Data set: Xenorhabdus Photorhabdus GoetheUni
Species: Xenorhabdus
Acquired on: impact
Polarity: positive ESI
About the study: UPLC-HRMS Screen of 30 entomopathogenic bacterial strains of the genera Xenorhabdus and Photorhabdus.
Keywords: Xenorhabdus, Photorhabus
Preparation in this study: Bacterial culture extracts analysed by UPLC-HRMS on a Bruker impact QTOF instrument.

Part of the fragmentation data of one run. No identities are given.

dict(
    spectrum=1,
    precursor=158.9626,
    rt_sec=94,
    peaks=[(144.080, 100), (115.051, 49), (143.072, 35), (130.064, 34), (113.960, 30), (146.091, 30), (98.986, 27), (100.930, 27), (129.060, 25), (104.023, 24), (130.977, 20), (117.058, 17), (126.963, 17), (98.951, 16), (124.072, 15), (129.929, 12), (155.059, 12), (95.936, 9), (116.966, 8)]
)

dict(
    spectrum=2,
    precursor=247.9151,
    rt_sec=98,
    peaks=[(130.064, 100), (120.079, 35), (110.069, 18), (118.064, 17), (131.068, 15), (124.111, 11), (112.085, 8), (154.073, 8), (98.059, 7), (117.056, 7), (145.086, 6), (103.052, 6), (158.059, 5), (230.193, 5), (146.057, 5), (178.131, 4), (232.204, 4), (98.953, 4), (193.132, 4), (160.076, 4), (95.059, 4), (153.065, 4)]
)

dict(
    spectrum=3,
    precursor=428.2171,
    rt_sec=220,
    peaks=[(422.214, 100), (380.172, 53), (217.118, 31), (422.882, 24), (380.673, 22), (314.171, 20), (296.160, 13), (269.105, 12), (356.179, 10), (428.216, 9), (423.216, 8), (397.164, 8), (381.173, 7), (366.174, 6), (104.051, 6), (324.655, 6), (302.147, 6), (315.174, 6), (419.719, 5), (101.070, 5), (314.833, 5), (218.121, 4)]
)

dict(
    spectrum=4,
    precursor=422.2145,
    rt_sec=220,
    peaks=[(149.023, 100), (127.146, 31), (167.033, 14), (217.118, 11), (422.212, 11), (314.174, 11), (110.070, 11), (251.150, 10), (414.203, 9), (416.225, 9), (200.137, 9), (279.137, 8), (338.845, 8), (410.230, 8), (251.119, 8), (275.166, 7), (150.025, 7), (419.804, 7), (173.126, 7), (185.129, 7), (419.654, 7), (386.705, 7)]
)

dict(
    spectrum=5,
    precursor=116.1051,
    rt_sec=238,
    peaks=[(116.107, 100), (97.075, 34), (101.080, 9)]
)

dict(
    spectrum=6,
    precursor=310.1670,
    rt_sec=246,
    peaks=[(104.051, 100), (244.166, 100), (251.121, 25), (217.134, 25), (147.112, 22), (120.079, 21), (129.101, 16), (245.169, 14), (279.116, 14), (226.155, 13), (130.085, 12), (130.049, 12), (245.130, 11), (245.145, 10), (296.095, 9), (178.086, 8), (146.059, 8), (206.099, 7), (244.130, 7), (105.054, 7), (300.170, 6), (147.076, 5)]
)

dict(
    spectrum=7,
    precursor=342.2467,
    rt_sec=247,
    peaks=[(226.144, 100), (198.149, 73), (120.079, 21), (272.171, 19), (185.164, 17), (213.160, 16), (129.101, 13), (227.103, 12), (244.166, 12), (211.144, 12), (181.096, 10), (155.117, 10), (244.128, 9), (200.140, 9), (271.202, 8), (110.069, 8), (209.092, 7), (116.068, 7), (255.150, 7), (199.182, 7), (267.955, 7), (270.953, 6)]
)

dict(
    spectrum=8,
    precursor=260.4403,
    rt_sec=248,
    peaks=[(96.079, 100), (130.064, 77), (110.068, 63), (257.247, 58), (120.079, 48), (227.115, 39), (112.084, 37), (122.059, 36), (144.101, 31), (105.070, 30), (144.080, 30), (155.078, 25), (244.207, 25), (157.967, 24), (224.140, 24), (242.152, 23), (136.074, 23), (156.077, 21), (235.120, 21), (129.067, 20), (131.104, 20), (132.102, 20)]
)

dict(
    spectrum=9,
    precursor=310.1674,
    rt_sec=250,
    peaks=[(244.165, 100), (104.051, 90), (147.112, 24), (217.133, 24), (120.079, 17), (129.101, 16), (245.128, 14), (245.168, 14), (226.155, 13), (130.085, 11), (251.121, 9), (286.166, 8), (130.049, 5), (300.172, 5), (279.116, 5), (218.138, 4), (105.054, 4), (106.047, 4), (115.085, 4), (199.115, 4), (310.167, 3), (101.105, 3)]
)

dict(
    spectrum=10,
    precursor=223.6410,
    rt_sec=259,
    peaks=[(132.079, 100), (159.092, 95), (130.064, 77), (115.052, 45), (142.064, 37), (170.059, 29), (117.056, 24), (130.085, 18), (160.095, 13), (133.083, 7), (144.079, 7), (103.052, 6), (116.054, 6), (158.084, 6), (105.068, 6), (139.085, 6), (129.102, 5), (147.112, 5), (158.059, 4), (128.069, 4), (165.052, 4), (131.067, 4)]
)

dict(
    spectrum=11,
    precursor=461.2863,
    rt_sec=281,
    peaks=[(110.070, 100), (251.150, 68), (223.155, 66), (178.134, 26), (461.289, 15), (229.154, 12), (433.291, 10), (252.151, 9), (183.148, 8), (129.101, 8), (224.157, 7), (206.129, 6), (111.070, 5), (138.064, 5), (197.129, 5), (427.298, 5), (441.317, 5), (360.191, 5), (319.213, 5), (211.146, 4), (205.100, 4), (348.202, 4)]
)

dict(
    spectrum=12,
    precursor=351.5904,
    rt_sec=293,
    peaks=[(120.079, 100), (205.097, 67), (188.070, 51), (116.070, 10), (206.100, 10), (121.082, 8), (226.144, 7), (129.101, 6), (227.146, 6), (199.151, 6), (198.148, 6), (175.086, 6), (189.075, 5), (274.961, 4), (275.212, 3), (306.157, 3), (330.218, 3), (159.093, 3), (146.058, 2), (110.070, 2), (346.916, 2)]
)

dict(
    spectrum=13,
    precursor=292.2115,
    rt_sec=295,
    peaks=[(116.069, 100), (263.150, 86), (235.155, 25), (122.070, 22), (129.101, 19), (264.152, 16), (110.070, 10), (95.059, 10), (120.079, 8), (223.155, 8), (183.149, 7), (117.073, 6), (270.199, 6), (236.157, 6), (274.708, 6), (274.961, 5), (251.149, 4), (289.715, 4), (275.210, 4), (292.212, 4), (143.118, 3), (178.136, 3)]
)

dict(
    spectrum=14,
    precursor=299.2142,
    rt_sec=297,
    peaks=[(116.069, 100), (299.214, 92), (277.166, 71), (129.101, 55), (136.086, 35), (249.170, 35), (278.169, 11), (270.199, 11), (294.959, 11), (268.792, 9), (130.085, 9), (164.082, 8), (294.713, 8), (124.074, 7), (296.885, 7), (117.072, 7), (141.101, 7), (257.197, 6), (147.111, 6), (109.075, 6), (120.081, 6), (296.174, 6)]
)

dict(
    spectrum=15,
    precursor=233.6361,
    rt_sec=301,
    peaks=[(159.044, 100), (215.106, 94), (200.103, 65), (158.081, 60), (232.133, 55), (217.129, 45), (149.059, 32), (139.085, 27), (181.108, 26), (122.059, 25), (173.060, 23), (103.053, 21), (131.048, 19), (198.134, 19), (112.085, 17), (182.093, 16), (172.109, 15), (216.110, 14), (199.119, 14), (133.064, 14), (140.069, 14), (160.048, 13)]
)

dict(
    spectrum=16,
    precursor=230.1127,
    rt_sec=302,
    peaks=[(159.044, 100), (103.052, 70), (200.103, 49), (131.048, 48), (158.080, 48), (215.107, 44), (122.059, 36), (139.085, 35), (149.059, 29), (100.074, 21), (140.070, 21), (172.108, 19), (112.074, 19), (177.054, 18), (173.059, 17), (145.064, 17), (112.085, 17), (115.053, 15), (133.063, 15), (181.108, 15), (107.048, 14), (117.068, 13)]
)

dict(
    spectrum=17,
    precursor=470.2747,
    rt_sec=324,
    peaks=[(229.155, 100), (217.134, 17), (263.139, 12), (230.158, 10), (245.128, 10), (470.276, 8), (376.221, 6), (120.079, 6), (201.097, 5), (459.213, 5), (116.070, 5), (244.129, 5), (129.101, 4), (110.070, 4), (211.144, 4), (159.091, 4), (230.115, 4), (183.149, 3), (455.293, 3), (353.198, 3), (212.104, 3), (404.729, 3)]
)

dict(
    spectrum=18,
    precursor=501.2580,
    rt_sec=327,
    peaks=[(230.114, 100), (116.069, 48), (229.154, 35), (215.139, 21), (173.129, 16), (249.196, 16), (337.224, 13), (136.075, 12), (231.117, 11), (201.124, 10), (213.087, 9), (365.218, 9), (340.163, 9), (133.059, 9), (400.716, 8), (185.163, 8), (233.128, 6), (244.131, 6), (326.208, 6), (394.716, 6), (453.244, 6), (183.149, 6)]
)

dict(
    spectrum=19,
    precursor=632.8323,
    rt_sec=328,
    peaks=[(244.129, 100), (628.352, 65), (629.356, 37), (229.154, 32), (230.113, 28), (384.232, 26), (383.229, 23), (609.342, 19), (360.193, 17), (610.345, 15), (245.130, 14), (365.217, 12), (385.236, 11), (147.077, 10), (337.223, 10), (217.134, 9), (532.288, 9), (630.356, 9), (116.070, 8), (286.176, 7), (215.137, 7), (302.147, 7)]
)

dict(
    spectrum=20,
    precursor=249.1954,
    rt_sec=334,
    peaks=[(110.070, 100), (235.119, 89), (96.079, 33), (95.084, 32), (100.111, 25), (130.064, 24), (221.189, 22), (118.063, 16), (105.069, 16), (236.119, 12), (124.110, 12), (216.174, 11), (120.080, 10), (111.072, 10), (217.108, 9), (122.059, 9), (207.124, 9), (162.101, 8), (109.062, 8), (123.079, 7), (154.073, 7), (137.131, 6)]
)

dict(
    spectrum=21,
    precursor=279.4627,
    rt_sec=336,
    peaks=[(129.101, 100), (257.197, 20), (130.085, 13), (275.209, 12), (147.112, 11), (95.084, 11), (130.104, 10), (274.960, 8), (97.099, 8), (240.170, 6), (107.084, 5), (101.105, 5), (222.160, 5), (216.134, 4)]
)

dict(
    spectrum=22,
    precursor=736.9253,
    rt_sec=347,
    peaks=[(213.123, 100), (733.422, 13), (214.127, 11), (360.192, 9), (245.127, 6), (734.428, 5), (312.193, 5), (735.413, 4), (116.069, 4), (217.132, 3), (361.195, 3), (326.205, 3), (229.155, 3), (638.354, 3), (228.135, 3), (630.860, 2), (200.139, 2), (197.128, 2), (213.158, 2), (230.114, 2), (523.256, 2)]
)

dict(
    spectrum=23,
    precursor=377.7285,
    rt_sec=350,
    peaks=[(296.196, 100), (197.128, 90), (263.139, 65), (169.133, 47), (360.192, 30), (367.270, 19), (184.139, 17), (294.181, 15), (297.200, 14), (264.141, 12), (198.131, 11), (247.164, 9), (129.101, 9), (365.253, 6), (295.187, 5), (361.195, 5), (120.079, 5), (116.069, 4), (298.204, 4), (199.142, 4), (170.138, 4), (171.149, 3)]
)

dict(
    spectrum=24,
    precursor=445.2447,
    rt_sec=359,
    peaks=[(235.144, 100), (136.074, 97), (229.154, 92), (383.228, 87), (263.139, 45), (399.202, 41), (245.128, 36), (217.133, 33), (286.176, 30), (155.080, 20), (384.231, 19), (314.178, 12), (231.170, 12), (236.146, 11), (230.158, 10), (400.205, 9), (137.077, 8), (360.192, 8), (127.085, 7), (213.159, 7), (264.142, 6), (185.164, 6)]
)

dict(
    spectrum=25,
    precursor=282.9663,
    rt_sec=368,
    peaks=[(268.227, 100), (114.090, 67), (96.079, 54), (221.190, 35), (250.216, 18), (269.230, 12), (95.084, 10), (239.201, 9), (140.106, 7), (222.193, 6), (129.101, 5), (137.132, 5), (142.084, 4), (155.140, 3), (251.220, 3), (232.206, 3), (122.095, 3), (115.092, 3), (100.074, 3), (252.230, 2)]
)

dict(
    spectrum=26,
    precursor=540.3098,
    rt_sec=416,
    peaks=[(271.056, 100), (253.046, 31), (172.983, 27), (129.102, 18), (272.060, 17), (116.069, 13), (293.040, 13), (124.076, 12), (269.041, 12), (245.112, 11), (409.290, 11), (132.100, 11), (273.056, 10), (183.150, 10), (141.101, 9), (342.181, 9), (270.048, 9), (409.212, 8), (528.283, 8), (173.986, 8), (229.154, 8), (268.229, 8)]
)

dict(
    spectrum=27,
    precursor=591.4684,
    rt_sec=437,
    peaks=[(195.135, 100), (150.088, 30), (322.235, 13), (196.139, 11), (292.224, 10), (213.147, 3)]
)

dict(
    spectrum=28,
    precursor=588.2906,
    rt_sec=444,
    peaks=[(156.101, 100), (389.207, 31), (433.196, 21), (124.074, 17), (588.293, 16), (130.085, 12), (157.105, 9), (390.208, 8), (232.134, 7), (96.080, 6), (112.074, 6), (339.154, 5), (434.200, 5), (201.087, 5), (129.101, 5), (215.107, 5), (250.144, 4), (371.197, 4), (133.086, 4), (269.149, 3), (140.069, 3), (122.059, 3)]
)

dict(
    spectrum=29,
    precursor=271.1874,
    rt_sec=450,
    peaks=[(252.232, 100), (124.111, 81), (98.095, 79), (234.221, 73), (235.206, 58), (95.084, 30), (253.235, 17), (137.094, 15), (96.079, 15), (271.187, 13), (100.074, 11), (236.209, 10), (126.089, 10), (122.095, 9), (125.114, 8), (99.098, 8), (232.207, 7), (111.079, 7), (134.095, 6), (110.095, 6), (109.100, 5), (107.083, 5)]
)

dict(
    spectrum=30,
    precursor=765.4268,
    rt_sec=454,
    peaks=[(394.210, 100), (395.213, 25), (354.217, 12), (355.221, 7), (306.158, 4), (392.194, 4), (396.219, 4), (311.164, 2), (144.079, 2), (244.129, 2)]
)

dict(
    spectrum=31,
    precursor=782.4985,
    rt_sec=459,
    peaks=[(338.207, 100), (239.139, 70), (451.291, 69), (310.212, 32), (168.102, 28), (564.376, 25), (339.210, 19), (452.294, 18), (445.302, 12), (219.133, 9), (565.377, 9), (140.106, 8), (311.215, 7), (240.141, 6), (665.421, 6), (227.174, 6), (544.369, 6), (213.160, 5), (332.219, 5), (357.216, 4), (199.180, 4), (328.225, 4)]
)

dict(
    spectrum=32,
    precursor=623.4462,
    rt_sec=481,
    peaks=[(312.228, 100), (623.448, 77), (411.296, 39), (425.311, 33), (133.084, 31), (213.160, 31), (129.101, 30), (199.144, 28), (197.165, 23), (524.381, 21), (102.066, 21), (124.078, 20), (109.074, 20), (294.217, 18), (185.166, 17), (383.301, 15), (298.212, 13), (412.298, 12), (595.452, 11), (177.111, 11), (284.235, 11), (510.367, 10)]
)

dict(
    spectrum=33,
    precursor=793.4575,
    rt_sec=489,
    peaks=[(408.225, 100), (409.229, 31), (711.386, 24), (133.084, 23), (380.183, 12), (177.111, 12), (306.153, 10), (312.173, 10), (791.416, 9), (131.088, 8), (712.393, 7), (790.421, 6), (370.239, 6), (173.097, 6), (339.048, 6), (625.559, 6), (284.176, 6), (365.219, 6), (124.076, 5), (120.081, 5), (212.134, 5), (275.196, 5)]
)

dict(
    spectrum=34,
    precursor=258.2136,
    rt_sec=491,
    peaks=[(95.084, 100), (254.247, 81), (236.237, 56), (96.080, 55), (122.096, 35), (255.251, 33), (137.131, 32), (242.218, 25), (134.096, 24), (231.199, 23), (105.068, 21), (165.151, 19), (146.096, 19), (256.205, 19), (162.129, 19), (237.239, 19), (232.206, 18), (130.064, 17), (176.144, 16), (240.205, 16), (237.221, 15), (160.111, 14)]
)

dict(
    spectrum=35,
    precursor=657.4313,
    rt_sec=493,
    peaks=[(133.085, 100), (657.431, 56), (124.078, 47), (177.112, 41), (131.087, 33), (102.066, 30), (247.145, 23), (168.107, 22), (146.092, 18), (312.227, 17), (109.074, 15), (103.074, 15), (173.116, 14), (129.090, 14), (199.143, 14), (459.299, 13), (310.175, 13), (219.148, 12), (445.281, 12), (153.101, 12), (117.089, 11), (131.069, 11)]
)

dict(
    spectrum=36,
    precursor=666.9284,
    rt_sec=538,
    peaks=[(133.084, 100), (338.207, 68), (239.139, 54), (177.112, 49), (451.292, 34), (226.145, 28), (102.066, 25), (168.103, 23), (147.100, 22), (103.074, 21), (146.093, 20), (286.175, 20), (153.101, 19), (109.074, 18), (357.212, 18), (129.090, 17), (197.127, 16), (131.087, 16), (124.078, 16), (215.139, 16), (310.212, 16), (221.137, 14)]
)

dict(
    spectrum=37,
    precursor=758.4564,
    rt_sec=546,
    peaks=[(408.225, 100), (133.084, 38), (758.457, 34), (409.227, 27), (177.111, 12), (131.088, 11), (286.153, 10), (101.058, 10), (124.078, 10), (129.091, 10), (147.101, 9), (360.228, 9), (109.074, 9), (102.065, 9), (191.127, 9), (197.164, 8), (103.072, 8), (410.229, 8), (247.141, 8), (399.241, 7), (369.213, 7), (341.182, 7)]
)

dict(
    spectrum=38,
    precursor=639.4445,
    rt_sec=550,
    peaks=[(639.447, 100), (96.079, 63), (268.227, 51), (133.085, 36), (250.217, 30), (122.095, 26), (621.437, 22), (102.065, 17), (177.112, 17), (131.087, 16), (109.074, 12), (221.191, 12), (124.078, 10), (212.128, 10), (467.302, 10), (191.127, 10), (103.073, 10), (622.441, 9), (153.101, 8), (269.231, 8), (146.093, 8), (101.058, 8)]
)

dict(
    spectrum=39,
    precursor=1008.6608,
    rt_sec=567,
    peaks=[(338.207, 100), (451.292, 75), (564.376, 43), (239.139, 35), (310.213, 23), (452.295, 22), (339.210, 14), (168.101, 13), (565.377, 13), (665.423, 12), (558.389, 10), (877.576, 10), (746.476, 10), (427.293, 9), (647.412, 9), (240.142, 9), (671.468, 8), (540.376, 6), (764.493, 6), (878.578, 6), (245.185, 6), (311.214, 5)]
)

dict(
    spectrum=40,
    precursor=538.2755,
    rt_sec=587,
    peaks=[(268.227, 100), (252.232, 36), (250.216, 35), (269.228, 18), (96.079, 18), (221.190, 14), (536.391, 9), (124.111, 9), (95.083, 6), (253.236, 6), (222.192, 5), (504.370, 4), (251.221, 4), (122.095, 3), (124.076, 3), (357.147, 3), (133.085, 3), (97.082, 3), (137.132, 3), (197.126, 3), (102.065, 2), (376.245, 2)]
)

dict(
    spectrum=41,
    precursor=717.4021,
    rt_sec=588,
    peaks=[(407.217, 100), (250.143, 48), (369.215, 47), (717.406, 42), (408.221, 27), (124.075, 23), (142.085, 17), (232.133, 14), (433.196, 14), (383.230, 13), (158.081, 13), (357.146, 11), (389.206, 10), (355.199, 10), (267.207, 9), (251.147, 9), (434.198, 8), (370.218, 7), (141.100, 6), (133.085, 6), (384.233, 6), (699.402, 6)]
)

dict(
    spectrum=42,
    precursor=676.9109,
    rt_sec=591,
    peaks=[(338.206, 100), (239.137, 76), (168.102, 66), (672.900, 55), (673.400, 45), (310.211, 37), (133.083, 25), (665.920, 21), (676.907, 21), (451.293, 20), (269.112, 19), (666.418, 18), (339.211, 18), (140.106, 15), (255.134, 15), (535.474, 14), (240.141, 13), (408.223, 12), (177.113, 11), (564.378, 11), (666.933, 11), (368.184, 10)]
)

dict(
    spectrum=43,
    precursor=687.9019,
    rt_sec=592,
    peaks=[(357.146, 100), (687.907, 82), (239.138, 68), (133.086, 65), (355.198, 42), (168.101, 40), (177.112, 38), (338.214, 34), (147.100, 31), (685.457, 30), (356.200, 30), (198.077, 28), (685.393, 26), (109.074, 25), (268.227, 22), (685.877, 21), (369.219, 21), (124.076, 19), (268.152, 19), (139.083, 17), (102.066, 16), (184.096, 15)]
)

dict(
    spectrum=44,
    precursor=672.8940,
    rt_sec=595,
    peaks=[(672.899, 100), (239.139, 37), (168.102, 33), (338.206, 20), (140.106, 19), (669.890, 13), (670.391, 12), (623.365, 10), (310.212, 10), (623.865, 7), (670.891, 6), (339.208, 5), (169.106, 5), (211.142, 5), (451.294, 4), (369.214, 4), (360.189, 4), (240.141, 4), (535.473, 4), (103.073, 3), (133.085, 3), (141.109, 3)]
)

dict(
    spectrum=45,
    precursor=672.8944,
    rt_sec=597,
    peaks=[(672.898, 100), (239.138, 20), (338.208, 18), (661.908, 13), (669.892, 12), (670.395, 11), (168.102, 10), (310.214, 10), (662.411, 8), (369.214, 7), (451.288, 5), (140.106, 5), (670.894, 5), (668.483, 4), (339.209, 4), (133.084, 3), (240.142, 3), (324.191, 3), (160.108, 2), (211.145, 2), (147.101, 2), (103.074, 2)]
)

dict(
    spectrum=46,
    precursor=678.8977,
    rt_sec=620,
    peaks=[(678.896, 100), (239.139, 17), (168.102, 14), (338.208, 14), (675.895, 10), (240.142, 10), (237.124, 9), (140.104, 8), (676.392, 8), (451.292, 7), (310.210, 6), (308.198, 6), (336.192, 5), (676.890, 5), (535.469, 5), (452.297, 4), (677.384, 4), (667.911, 4), (672.937, 4), (238.128, 4), (339.206, 3), (673.425, 3)]
)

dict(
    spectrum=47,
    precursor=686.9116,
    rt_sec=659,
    peaks=[(686.914, 100), (168.102, 16), (239.139, 15), (683.907, 14), (637.382, 13), (140.107, 13), (684.410, 10), (237.124, 8), (636.372, 5), (166.086, 5), (369.212, 5), (684.909, 4), (138.091, 4), (240.143, 4), (310.214, 4), (338.206, 4), (637.884, 4), (215.139, 4), (684.881, 4), (182.116, 3), (636.870, 3), (638.389, 3)]
)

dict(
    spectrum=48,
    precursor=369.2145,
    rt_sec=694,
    peaks=[(369.214, 100), (366.316, 36), (367.323, 13), (283.259, 7), (184.135, 5), (144.080, 4), (210.130, 4), (281.210, 4), (280.208, 4), (367.133, 4), (284.264, 3), (212.128, 3), (111.075, 3), (224.143, 3), (312.260, 3), (257.161, 3), (102.058, 3), (184.886, 3), (95.046, 3), (139.055, 3), (293.250, 3), (356.295, 3)]
)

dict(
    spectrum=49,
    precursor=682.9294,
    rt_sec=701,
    peaks=[(267.170, 100), (168.102, 92), (239.138, 88), (196.133, 81), (366.240, 51), (168.138, 48), (182.119, 40), (338.207, 40), (253.154, 32), (352.220, 28), (140.105, 27), (338.241, 21), (324.224, 21), (310.212, 19), (169.142, 14), (268.172, 13), (240.140, 13), (465.307, 12), (154.122, 12), (166.087, 11), (169.100, 11), (367.240, 11)]
)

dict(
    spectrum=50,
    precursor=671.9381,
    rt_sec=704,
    peaks=[(239.139, 100), (338.206, 99), (267.169, 53), (671.940, 53), (168.102, 48), (366.239, 40), (310.212, 38), (182.117, 23), (196.134, 23), (352.223, 22), (451.290, 22), (253.156, 22), (479.323, 19), (338.245, 19), (140.106, 18), (324.227, 17), (369.214, 15), (240.141, 13), (535.469, 13), (367.239, 13), (465.308, 12), (311.211, 11)]
)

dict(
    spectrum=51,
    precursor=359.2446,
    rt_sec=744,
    peaks=[(208.995, 100), (150.989, 73), (95.083, 63), (355.198, 60), (241.020, 57), (148.973, 47), (243.018, 44), (210.989, 42), (146.973, 34), (109.100, 32), (209.082, 30), (311.168, 28), (158.996, 28), (357.261, 24), (309.146, 23), (121.012, 23), (355.276, 23), (150.969, 23), (152.986, 22), (313.273, 21), (166.986, 21), (97.099, 20)]
)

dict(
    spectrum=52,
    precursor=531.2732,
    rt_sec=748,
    peaks=[(119.084, 100), (133.063, 13), (120.087, 10), (141.113, 7), (263.127, 6), (135.079, 3), (107.084, 2)]
)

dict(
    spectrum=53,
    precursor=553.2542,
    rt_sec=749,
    peaks=[(553.255, 100), (119.084, 53), (120.088, 20), (133.063, 7), (263.128, 5), (121.091, 4), (134.067, 4), (135.080, 3), (264.129, 3), (419.183, 3), (532.278, 3), (129.053, 2), (398.204, 1), (265.133, 1), (533.281, 1), (177.109, 1), (420.188, 1), (136.081, 1), (308.118, 1)]
)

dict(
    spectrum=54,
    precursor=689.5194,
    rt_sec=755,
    peaks=[(354.269, 100), (353.265, 69), (355.272, 58), (359.244, 23), (360.243, 9), (313.273, 9), (359.746, 9), (356.275, 9), (239.236, 8), (524.383, 7), (360.743, 5), (524.884, 4), (525.382, 4), (358.246, 3), (331.283, 3), (479.251, 3), (240.129, 3), (361.243, 2), (357.746, 2), (525.882, 2)]
)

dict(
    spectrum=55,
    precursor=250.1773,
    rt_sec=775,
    peaks=[(124.111, 100), (230.191, 67), (234.219, 51), (122.095, 45), (236.238, 44), (95.084, 43), (118.065, 38), (120.080, 35), (146.097, 32), (235.207, 30), (106.063, 28), (232.205, 25), (109.100, 22), (110.095, 20), (124.073, 18), (105.068, 17), (131.002, 14), (137.094, 14), (96.079, 13), (117.055, 12), (144.082, 12), (115.954, 12)]
)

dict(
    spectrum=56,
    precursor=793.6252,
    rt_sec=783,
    peaks=[(221.175, 100), (250.178, 77), (266.174, 25), (251.182, 14), (362.303, 13), (222.179, 12), (220.167, 11), (408.309, 9), (206.152, 6), (294.167, 6), (150.088, 6), (248.161, 5), (226.953, 5), (164.105, 5), (136.070, 5), (178.119, 4), (158.962, 4), (249.171, 4), (408.228, 4), (267.173, 3), (207.156, 3), (192.136, 3)]
)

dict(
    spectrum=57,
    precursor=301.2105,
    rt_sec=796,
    peaks=[(298.347, 100), (221.191, 84), (184.887, 72), (95.083, 44), (128.106, 42), (221.096, 38), (105.070, 35), (121.105, 30), (268.235, 30), (221.046, 30), (250.216, 30), (284.296, 30), (205.062, 28), (185.890, 27), (192.997, 27), (168.083, 27), (95.046, 25), (97.102, 24), (263.262, 24), (265.020, 24), (268.217, 24), (111.080, 23)]
)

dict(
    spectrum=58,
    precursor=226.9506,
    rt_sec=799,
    peaks=[(96.936, 100), (130.064, 97), (144.078, 69), (137.964, 53), (117.056, 51), (145.087, 39), (114.947, 31), (131.071, 30), (118.063, 30), (95.084, 25), (124.110, 20), (142.953, 19), (126.965, 19), (126.950, 18), (127.975, 17), (155.973, 16), (141.935, 16), (156.977, 14), (109.966, 14), (167.971, 13), (146.093, 13), (118.946, 12)]
)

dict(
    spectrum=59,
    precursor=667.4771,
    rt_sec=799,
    peaks=[(133.085, 100), (523.471, 67), (177.112, 41), (524.473, 30), (221.137, 22), (210.117, 17), (311.294, 15), (166.091, 15), (144.074, 15), (188.103, 15), (102.066, 13), (117.089, 12), (327.228, 12), (225.254, 12), (283.263, 11), (664.375, 10), (158.963, 10), (667.481, 9), (243.154, 9), (124.079, 9), (658.970, 9), (175.096, 9)]
)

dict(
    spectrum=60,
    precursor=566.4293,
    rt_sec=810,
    peaks=[(387.276, 100), (388.274, 46), (387.776, 42), (254.146, 25), (388.776, 24), (255.142, 15), (226.951, 11), (241.022, 11), (389.271, 10), (562.874, 9), (267.267, 8), (507.283, 6), (385.780, 5), (256.141, 5), (389.778, 5), (109.099, 5), (371.227, 5), (562.368, 4), (386.273, 4), (563.368, 4), (508.282, 4), (433.248, 4)]
)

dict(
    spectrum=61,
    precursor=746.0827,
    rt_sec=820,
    peaks=[(382.300, 100), (383.303, 70), (381.297, 58), (387.275, 19), (384.306, 12), (388.274, 9), (387.776, 9), (603.533, 8), (566.431, 5), (567.428, 4), (604.538, 4), (267.267, 4), (388.775, 4), (341.304, 4), (566.932, 3), (141.112, 2)]
)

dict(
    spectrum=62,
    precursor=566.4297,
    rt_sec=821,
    peaks=[(387.275, 100), (387.776, 41), (388.277, 37), (267.268, 33), (254.145, 29), (341.302, 25), (388.775, 19), (95.084, 17), (507.280, 16), (226.951, 15), (509.280, 15), (415.233, 14), (433.246, 14), (342.309, 14), (389.276, 13), (435.242, 12), (137.131, 9), (241.022, 9), (489.271, 8), (563.404, 7), (371.224, 5), (133.084, 5)]
)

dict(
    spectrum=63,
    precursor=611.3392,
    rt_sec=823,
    peaks=[(609.340, 100), (119.084, 69), (329.234, 47), (133.085, 38), (254.113, 35), (249.159, 27), (579.525, 23), (311.221, 21), (251.125, 20), (184.888, 19), (279.283, 18), (415.257, 16), (514.201, 16), (97.103, 15), (313.272, 15), (607.564, 15), (369.210, 14), (294.240, 13), (183.173, 12), (257.237, 12), (342.310, 11), (608.375, 11)]
)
